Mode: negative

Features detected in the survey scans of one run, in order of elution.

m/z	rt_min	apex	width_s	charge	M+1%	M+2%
719.222	1.89	1.1e1	5	-	-	-
119.049	1.89	8.7e0	4	-	-	-
1340.383	1.90	2.7e1	5	-	-	-
183.019	1.90	1.3e1	5	-	-	-
677.212	1.91	1.5e1	4	-	-	-
326.110	1.92	3.8e1	3	-	-	-
1241.389	1.94	3.6e1	5	-	-	-
683.140	1.94	6.1e0	2	-	-	-
159.903	1.94	5.1e0	3	-	-	-
111.006	1.95	9.4e0	2	-	-	-
911.252	1.95	3.3e1	5	-	-	-
340.110	1.95	1.8e1	3	-	-	-
1007.795	1.97	1.6e1	4	-	-	-
128.038	1.97	1.2e1	5	-	-	-
1057.305	1.97	5.1e0	3	-	-	-
130.088	1.98	3.0e1	4	-	-	-
1007.817	1.99	1.7e1	7	-	-	-
186.023	1.99	6.1e0	3	-	-	-
104.925	1.99	3.0e0	6	-	-	-
520.083	2.00	3.5e1	5	-	-	-
450.049	2.00	2.9e1	5	-	-	-
103.922	2.00	9.1e0	4	-	-	-
343.111	2.01	3.2e1	3	-	-	-
450.060	2.01	3.1e1	4	-	-	-
1007.292	2.01	2.9e1	4	-	-	-
1160.856	2.01	2.4e1	6	2	79	-
935.268	2.01	1.0e1	4	-	-	-
1008.802	2.01	9.1e0	3	-	-	-
648.215	2.02	3.6e1	3	-	-	-
779.252	2.02	1.3e1	4	-	-	-
1313.399	2.03	2.4e1	5	2	96	-
1009.258	2.03	8.0e0	3	-	-	-
483.117	2.03	6.1e0	5	-	-	-
161.044	2.04	3.0e1	7	-	-	-
1314.896	2.04	1.2e1	4	-	-	-
1691.518	2.04	1.0e1	5	-	-	-
114.057	2.05	1.2e1	3	-	-	-
682.145	2.05	1.1e1	4	-	-	-
1315.401	2.05	7.1e0	4	-	-	-
1192.391	2.05	4.1e0	4	-	-	-
926.760	2.06	8.1e0	4	-	-	-
359.024	2.06	2.4e1	4	-	-	-
116.928	2.06	1.6e1	15	-	-	-
854.765	2.07	9.9e0	5	-	-	-
103.923	2.07	9.1e0	4	-	-	-
145.931	2.07	7.1e0	4	-	-	-
161.046	2.08	3.9e1	4	-	-	-
306.077	2.08	2.0e1	6	-	-	-
1467.945	2.08	1.3e1	5	-	-	-
103.920	2.08	1.1e1	6	-	-	-
490.071	2.08	1.0e1	2	-	-	-
1468.423	2.08	5.1e0	5	-	-	-
183.011	2.10	1.3e1	6	-	-	-
1692.027	2.10	7.1e0	4	-	-	-
138.011	2.10	6.1e0	4	-	-	-
1232.866	2.11	1.7e1	5	-	-	-
1079.826	2.11	1.6e1	8	-	-	-
1385.942	2.11	2.1e1	2	-	-	-
1313.387	2.11	1.2e1	4	-	-	-
1324.433	2.12	1.4e1	3	-	-	-
134.988	2.12	9.1e0	5	-	-	-
1538.454	2.12	8.1e0	5	-	-	-
1385.395	2.14	1.3e1	5	-	-	-
392.017	2.15	2.3e1	4	-	-	-
156.889	2.16	4.4e0	4	-	-	-
686.196	2.17	8.1e0	3	-	-	-
160.898	2.17	5.1e0	3	-	-	-
119.036	2.17	7.3e0	4	-	-	-
1692.524	2.19	9.1e0	5	-	-	-
118.995	2.19	5.7e0	3	-	-	-
161.043	2.20	2.6e1	5	-	-	-
183.017	2.21	2.1e1	4	-	-	-
403.005	2.21	1.0e1	5	-	-	-
161.046	2.22	2.3e1	10	-	-	-
147.064	2.22	1.7e1	2	-	-	-
116.930	2.22	1.6e1	15	-	-	-
101.022	2.22	7.1e0	3	-	-	-
183.022	2.24	1.4e1	7	-	-	-
363.036	2.25	3.3e1	3	-	-	-
581.166	2.25	1.5e1	2	-	-	-
1014.314	2.25	1.2e1	4	-	-	-
113.027	2.25	6.6e0	3	-	-	-
305.079	2.26	5.1e0	4	-	-	-
111.016	2.26	3.0e0	5	-	-	-
379.071	2.27	1.1e1	2	-	-	-
1320.383	2.27	7.1e0	6	2	86	-
229.024	2.28	6.1e0	7	-	-	-
490.073	2.29	3.3e1	4	-	-	-
643.114	2.29	2.8e1	6	-	-	-
797.993	2.30	1.0e1	3	-	-	-
345.914	2.30	6.1e0	5	-	-	-
152.898	2.31	1.1e1	7	-	-	-
589.021	2.32	2.8e1	2	-	-	-
909.162	2.32	1.8e1	3	-	-	-
539.133	2.32	1.2e1	3	-	-	-
284.126	2.33	2.5e1	4	-	-	-
103.916	2.34	9.4e0	4	-	-	-
183.013	2.35	1.5e1	7	-	-	-
206.978	2.35	1.2e1	4	-	-	-
819.268	2.35	8.8e0	4	-	-	-
